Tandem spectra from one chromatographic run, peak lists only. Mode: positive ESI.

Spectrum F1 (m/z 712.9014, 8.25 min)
423.7424 / 10, 539.7938 / 17, 540.2971 / 12, 593.8407 / 30, 594.3422 / 17, 643.3774 / 14, 643.8793 / 14, 700.8893 / 11
701.3904 / 11, 709.8937 / 100, 710.3959 / 76, 710.8955 / 40, 711.3995 / 15, 712.9044 / 19

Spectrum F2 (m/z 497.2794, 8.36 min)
441.2217 / 20, 497.2762 / 100

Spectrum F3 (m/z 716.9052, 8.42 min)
86.0967 / 7, 184.1698 / 7, 341.2083 / 5, 423.7436 / 7, 546.8031 / 14, 547.3031 / 10, 593.8425 / 23, 594.3450 / 15
594.8423 / 7, 650.3840 / 14, 650.8828 / 10, 707.8940 / 12, 708.3969 / 11, 716.9026 / 100

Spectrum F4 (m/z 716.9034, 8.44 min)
86.0964 / 5, 423.7416 / 9, 546.8019 / 16, 547.3050 / 9, 551.2983 / 6, 593.8409 / 21, 594.3444 / 17, 594.8445 / 6
650.3835 / 14, 650.8845 / 11, 664.3817 / 6, 707.8974 / 12, 708.3975 / 10, 716.9028 / 100

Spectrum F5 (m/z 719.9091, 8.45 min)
423.7413 / 13, 546.8044 / 21, 547.3019 / 11, 593.8423 / 30, 594.3434 / 15, 650.3847 / 14, 650.8840 / 16, 707.8973 / 16
708.3994 / 10, 716.9029 / 100, 717.4044 / 91, 717.9055 / 43, 718.4033 / 13, 719.9126 / 23

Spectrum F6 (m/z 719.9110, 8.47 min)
423.7405 / 12, 546.8036 / 21, 547.3021 / 9, 593.8436 / 25, 594.3434 / 16, 650.3847 / 19, 650.8878 / 14, 707.8976 / 12
708.3968 / 14, 716.9022 / 100, 717.4011 / 85, 717.9084 / 35, 718.4063 / 18, 719.9116 / 34

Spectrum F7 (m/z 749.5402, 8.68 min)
749.3610 / 2, 749.5380 / 100

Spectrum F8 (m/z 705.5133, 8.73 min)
184.1741 / 1, 705.5133 / 100

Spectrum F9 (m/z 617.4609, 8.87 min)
289.9431 / 4, 331.9535 / 8, 351.9612 / 7, 393.9708 / 10, 413.9772 / 12, 415.9731 / 10, 455.9870 / 11, 457.9819 / 4
475.9938 / 14, 477.9909 / 27, 478.9827 / 4, 540.0057 / 73, 558.0193 / 23, 617.4598 / 100

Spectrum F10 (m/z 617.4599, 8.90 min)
289.9422 / 2, 331.9539 / 3, 333.9515 / 2, 351.9633 / 3, 353.9561 / 2, 393.9715 / 6, 413.9742 / 5, 415.9716 / 5
455.9892 / 7, 475.9911 / 6, 477.9897 / 14, 540.0068 / 34, 558.0175 / 13, 617.4601 / 100

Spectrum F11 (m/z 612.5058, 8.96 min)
89.0600 / 100, 155.1820 / 95

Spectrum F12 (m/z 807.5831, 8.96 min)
807.3825 / 2, 807.5800 / 100

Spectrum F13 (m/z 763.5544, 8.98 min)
395.2769 / 1, 763.5536 / 100

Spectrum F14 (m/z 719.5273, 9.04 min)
719.5286 / 100, 719.6697 / 1

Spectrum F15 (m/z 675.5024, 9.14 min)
675.5018 / 100

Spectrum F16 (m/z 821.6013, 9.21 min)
821.5974 / 100

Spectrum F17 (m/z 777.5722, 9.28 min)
777.5712 / 100, 777.7176 / 1

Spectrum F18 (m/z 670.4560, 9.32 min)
622.0318 / 5, 670.4552 / 100

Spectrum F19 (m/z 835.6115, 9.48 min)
835.4689 / 3, 835.6128 / 100

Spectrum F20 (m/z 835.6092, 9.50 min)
835.4885 / 3, 835.6131 / 100

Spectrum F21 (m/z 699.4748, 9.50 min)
699.4766 / 100

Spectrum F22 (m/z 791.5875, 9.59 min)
791.4356 / 2, 791.5848 / 100

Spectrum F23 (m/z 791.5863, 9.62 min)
184.0759 / 3, 791.5849 / 100

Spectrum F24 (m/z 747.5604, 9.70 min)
747.5604 / 100

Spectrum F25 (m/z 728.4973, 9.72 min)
175.1303 / 4, 331.2095 / 4, 389.2460 / 3, 447.2900 / 5, 728.4980 / 100

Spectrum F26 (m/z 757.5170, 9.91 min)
184.0744 / 3, 186.1212 / 3, 331.2075 / 2, 389.2477 / 2, 447.2961 / 3, 621.4034 / 2, 679.4603 / 2, 755.4542 / 5
757.5192 / 100

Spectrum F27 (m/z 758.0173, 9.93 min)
184.0740 / 3, 389.2537 / 4, 755.4551 / 3, 756.5023 / 10, 758.0207 / 100

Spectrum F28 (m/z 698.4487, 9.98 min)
675.9470 / 5, 698.4523 / 100

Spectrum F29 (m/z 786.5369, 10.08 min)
184.0732 / 12, 284.8131 / 4, 447.2956 / 3, 505.3328 / 5, 679.4565 / 3, 786.5388 / 100

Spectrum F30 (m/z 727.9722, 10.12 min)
87.0429 / 6, 704.4695 / 7, 704.9647 / 8, 705.4754 / 5, 707.4582 / 4, 727.9717 / 100

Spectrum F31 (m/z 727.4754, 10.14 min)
533.3317 / 4, 727.4719 / 100

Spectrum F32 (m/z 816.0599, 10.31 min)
175.1256 / 2, 184.0769 / 2, 389.2371 / 2, 447.2921 / 3, 505.3321 / 2, 563.3820 / 2, 621.4164 / 2, 622.4139 / 2
679.4608 / 2, 814.5485 / 8, 816.0621 / 100

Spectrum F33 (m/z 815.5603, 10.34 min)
157.1036 / 1, 175.1324 / 2, 447.2903 / 1, 505.3402 / 2, 563.3741 / 2, 815.5602 / 100

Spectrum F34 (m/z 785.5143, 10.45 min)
87.0440 / 4, 284.8138 / 3, 475.2874 / 2, 591.3676 / 2, 762.5134 / 3, 763.0074 / 3, 763.5277 / 3, 765.4985 / 3
785.5146 / 100

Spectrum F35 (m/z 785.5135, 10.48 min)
157.1223 / 3, 190.9017 / 3, 200.1219 / 3, 284.8145 / 3, 763.0192 / 5, 763.5081 / 3, 785.5096 / 100

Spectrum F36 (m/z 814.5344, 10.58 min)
203.1291 / 3, 475.2889 / 4, 591.3675 / 3, 649.4186 / 3, 791.5356 / 4, 814.5335 / 100

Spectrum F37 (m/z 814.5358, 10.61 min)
87.0437 / 2, 200.1203 / 2, 359.2061 / 2, 417.2481 / 4, 475.2852 / 5, 533.3339 / 4, 591.3735 / 2, 791.5305 / 3
792.0344 / 2, 814.5341 / 100

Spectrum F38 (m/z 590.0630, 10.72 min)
154.0833 / 5, 310.3069 / 7, 587.5499 / 9, 588.5436 / 6, 590.0630 / 100

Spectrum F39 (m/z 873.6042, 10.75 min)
117.0903 / 3, 186.1241 / 3, 389.2550 / 2, 447.2986 / 3, 737.5005 / 3, 795.5530 / 2, 873.6026 / 100

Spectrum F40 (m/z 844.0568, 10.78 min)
417.2527 / 4, 475.2889 / 4, 533.3302 / 2, 591.3747 / 4, 649.4100 / 4, 707.4614 / 2, 765.4987 / 3, 820.5447 / 2
823.5348 / 2, 844.0576 / 100

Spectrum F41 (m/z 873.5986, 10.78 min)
157.1031 / 2, 157.1217 / 3, 186.1261 / 2, 447.2859 / 3, 505.3430 / 2, 506.3442 / 2, 621.4233 / 2, 679.4674 / 2
737.4968 / 2, 873.6024 / 100

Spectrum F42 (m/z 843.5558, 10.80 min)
87.0458 / 3, 417.2479 / 3, 475.2942 / 3, 533.3278 / 3, 649.4170 / 3, 821.0499 / 3, 843.5548 / 100

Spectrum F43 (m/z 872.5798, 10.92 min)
87.0450 / 2, 99.0798 / 2, 190.8984 / 2, 200.1236 / 4, 417.2503 / 5, 475.2915 / 3, 533.3285 / 3, 591.3730 / 2
649.4182 / 5, 707.4590 / 3, 765.5026 / 4, 870.1108 / 2, 870.5986 / 3, 872.5775 / 100

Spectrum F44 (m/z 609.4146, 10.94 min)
280.2639 / 6, 297.2866 / 6, 447.3037 / 5, 609.4127 / 100

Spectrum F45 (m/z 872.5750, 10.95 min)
87.0448 / 2, 157.1219 / 2, 200.1181 / 2, 417.2472 / 2, 475.2825 / 3, 533.3290 / 3, 591.3799 / 4, 649.4203 / 2
707.4578 / 3, 708.4615 / 2, 765.4994 / 3, 823.5457 / 2, 870.1066 / 2, 872.5782 / 100

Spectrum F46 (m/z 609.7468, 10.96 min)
438.2913 / 4, 447.2918 / 6, 609.7468 / 100

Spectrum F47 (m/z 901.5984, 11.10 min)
87.0427 / 2, 99.0829 / 3, 203.1266 / 2, 417.2455 / 3, 475.2833 / 2, 476.2964 / 2, 591.3698 / 2, 649.4130 / 2
707.4611 / 2, 815.0156 / 2, 878.5792 / 2, 899.1175 / 3, 899.6338 / 2, 901.5966 / 100

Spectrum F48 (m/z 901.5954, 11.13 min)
87.0445 / 3, 200.1195 / 2, 417.2472 / 2, 475.2826 / 2, 533.3216 / 2, 591.3698 / 3, 649.4198 / 2, 707.4569 / 3
708.4650 / 2, 765.5016 / 3, 824.5516 / 2, 878.5988 / 3, 899.1313 / 2, 901.5966 / 100

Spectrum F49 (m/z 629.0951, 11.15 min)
313.1989 / 5, 389.2494 / 3, 438.2829 / 3, 447.2841 / 4, 467.3013 / 4, 496.3291 / 3, 505.3271 / 3, 585.5329 / 3
621.4209 / 3, 626.0395 / 3, 629.0936 / 100

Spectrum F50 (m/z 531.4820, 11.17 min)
336.8070 / 7, 354.8175 / 6, 363.7936 / 5, 381.7946 / 9, 529.3721 / 5, 531.4871 / 100

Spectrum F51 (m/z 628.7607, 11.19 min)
380.2466 / 2, 389.2481 / 3, 447.3003 / 2, 467.3147 / 2, 505.3427 / 2, 563.3818 / 2, 582.3839 / 2, 621.4160 / 3
628.7604 / 100

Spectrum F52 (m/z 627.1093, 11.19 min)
175.1312 / 6, 371.2386 / 6, 438.2872 / 7, 447.2919 / 6, 467.3073 / 8, 479.9912 / 10, 541.9976 / 7, 560.0377 / 9
623.0118 / 13, 624.0365 / 100, 624.3787 / 15, 625.0320 / 18, 625.3096 / 11, 625.3840 / 10

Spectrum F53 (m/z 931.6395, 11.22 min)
175.1332 / 3, 795.5552 / 2, 931.6407 / 100

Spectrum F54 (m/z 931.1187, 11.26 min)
87.0428 / 2, 99.0803 / 3, 177.1211 / 2, 229.1429 / 2, 417.2472 / 2, 533.3228 / 3, 591.3680 / 3, 649.4154 / 2
823.5456 / 3, 908.1258 / 3, 928.1375 / 2, 928.6432 / 2, 929.1550 / 2, 931.1199 / 100

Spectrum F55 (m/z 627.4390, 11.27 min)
313.2005 / 9, 542.0036 / 13, 612.7419 / 15, 624.0347 / 100, 624.3806 / 20, 625.0336 / 17, 625.3008 / 12, 625.3784 / 19

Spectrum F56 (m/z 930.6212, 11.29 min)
87.0451 / 2, 417.2496 / 4, 475.2874 / 2, 533.3265 / 2, 591.3630 / 4, 649.4131 / 2, 707.4560 / 2, 708.4562 / 2
765.4896 / 3, 823.5352 / 3, 907.6139 / 2, 928.1330 / 2, 928.6303 / 3, 930.6162 / 100

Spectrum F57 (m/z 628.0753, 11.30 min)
612.7390 / 5, 613.4059 / 6, 625.0403 / 8, 625.3954 / 8, 626.3120 / 5, 628.0742 / 100

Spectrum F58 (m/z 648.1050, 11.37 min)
176.0688 / 5, 380.2410 / 4, 438.2805 / 5, 648.1053 / 100

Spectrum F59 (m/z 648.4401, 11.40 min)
162.0483 / 2, 389.2537 / 2, 505.3332 / 2, 563.3720 / 2, 648.4423 / 100

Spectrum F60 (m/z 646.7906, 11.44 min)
438.2831 / 49, 447.2845 / 85, 505.3387 / 88, 525.3654 / 57, 525.8517 / 51, 563.3787 / 77, 621.4245 / 65, 632.0931 / 52
632.4166 / 100

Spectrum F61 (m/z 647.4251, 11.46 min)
313.1985 / 6, 389.2570 / 5, 447.2902 / 6, 448.2994 / 5, 452.2778 / 6, 475.2851 / 6, 496.3205 / 7, 505.3490 / 8
525.3517 / 5, 621.4199 / 6, 632.0830 / 5, 632.4271 / 14, 647.4223 / 100

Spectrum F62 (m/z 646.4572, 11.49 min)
117.0932 / 54, 176.0631 / 57, 186.1236 / 84, 313.2015 / 95, 380.2436 / 85, 389.2514 / 79, 409.2754 / 85, 447.2970 / 54
496.3318 / 74, 533.3307 / 63, 621.4340 / 60, 632.0952 / 94, 632.4293 / 93, 632.7626 / 100

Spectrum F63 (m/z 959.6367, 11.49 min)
117.0918 / 3, 157.1184 / 3, 175.1355 / 3, 200.1209 / 3, 475.2811 / 3, 533.3294 / 4, 591.3645 / 2, 664.9346 / 3
765.5169 / 3, 823.5590 / 3, 881.5661 / 2, 957.1726 / 3, 957.6638 / 3, 959.6372 / 100

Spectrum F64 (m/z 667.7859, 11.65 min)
389.2527 / 2, 467.3153 / 3, 475.2953 / 3, 621.4171 / 3, 651.4348 / 3, 667.7862 / 100

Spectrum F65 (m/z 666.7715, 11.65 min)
135.0039 / 9, 423.2601 / 6, 447.2910 / 5, 467.2945 / 6, 481.3047 / 7, 525.3527 / 5, 533.3273 / 5, 563.3786 / 5
651.7732 / 6, 666.7693 / 100

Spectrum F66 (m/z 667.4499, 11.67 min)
135.0032 / 3, 186.1295 / 2, 365.2130 / 2, 414.2636 / 2, 423.2695 / 2, 438.2851 / 3, 447.2875 / 3, 452.2849 / 2
475.2915 / 3, 496.8365 / 2, 592.3782 / 2, 651.4368 / 2, 652.1096 / 3, 667.4489 / 100

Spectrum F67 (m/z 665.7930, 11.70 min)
117.0880 / 31, 175.1338 / 34, 359.2097 / 31, 452.2833 / 39, 475.2893 / 31, 481.3054 / 32, 496.8301 / 45, 554.3679 / 31
591.3812 / 32, 621.4255 / 32, 651.4335 / 46, 651.7640 / 100, 652.1083 / 75, 662.9492 / 32

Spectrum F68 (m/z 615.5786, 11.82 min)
612.8994 / 4, 615.5825 / 100

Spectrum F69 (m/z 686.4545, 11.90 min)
157.1206 / 2, 417.2431 / 5, 670.7794 / 6, 671.1185 / 5, 671.4581 / 5, 683.4395 / 5, 686.4526 / 100

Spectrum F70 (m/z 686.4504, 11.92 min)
135.0032 / 3, 176.0677 / 3, 417.2480 / 2, 423.2655 / 3, 452.2794 / 2, 481.3163 / 3, 510.8329 / 2, 568.3669 / 2
621.4148 / 2, 670.7805 / 6, 671.1061 / 3, 671.4492 / 2, 684.4392 / 2, 686.4506 / 100

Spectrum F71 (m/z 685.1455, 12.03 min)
135.0010 / 100, 176.0656 / 70, 389.2572 / 57, 409.2774 / 74, 447.3011 / 53, 467.3156 / 84, 505.3365 / 82, 670.7778 / 64
683.4488 / 56

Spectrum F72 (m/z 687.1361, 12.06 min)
135.0021 / 3, 351.2221 / 2, 380.2474 / 3, 389.2486 / 2, 409.2637 / 3, 438.2882 / 2, 447.2936 / 2, 467.3075 / 2
621.4144 / 2, 670.7912 / 2, 679.4650 / 2, 684.4452 / 2, 685.4394 / 11, 687.1349 / 100

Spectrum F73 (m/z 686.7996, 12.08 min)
134.9991 / 2, 438.2876 / 4, 467.3129 / 3, 505.3389 / 3, 621.4155 / 2, 683.4432 / 3, 686.8011 / 100

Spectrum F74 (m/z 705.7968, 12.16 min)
87.0456 / 4, 394.2456 / 6, 423.7653 / 3, 481.3106 / 5, 533.3199 / 5, 568.3705 / 3, 597.3859 / 3, 649.4265 / 5
687.1395 / 5, 690.1240 / 6, 690.4624 / 6, 690.8006 / 5, 703.5443 / 6, 705.7980 / 100

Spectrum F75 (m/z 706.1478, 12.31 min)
134.9991 / 5, 321.2437 / 4, 438.7886 / 3, 703.5521 / 10, 704.5493 / 7, 706.1482 / 100

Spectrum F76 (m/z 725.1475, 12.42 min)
661.5433 / 9, 685.4273 / 5, 706.1530 / 10, 706.4825 / 9, 706.8157 / 5, 709.4743 / 4, 709.8239 / 6, 710.1511 / 4
725.1479 / 100

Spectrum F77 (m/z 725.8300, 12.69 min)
380.2424 / 4, 438.2870 / 5, 496.3338 / 5, 591.4999 / 5, 657.4996 / 8, 685.4349 / 7, 686.4420 / 5, 725.8310 / 100

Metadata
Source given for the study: food fermentation metagenome
Acquired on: maXis
Preparation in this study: Standard ethanol extraction; C18 reversed-phase UHPLC on a Bruker maXis Impact, positive polarity LC-MS/MS.
Sample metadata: method: C18 RP-UHPLC, positive, maXis Impact; extract: ethanol; material: washed cheese; food category: Cheese_cow_soft_not_bloomy
Study: GFOP - Food - Plate7 cheese
Keywords: Global FoodOmics Food cheese untargeted
MassIVE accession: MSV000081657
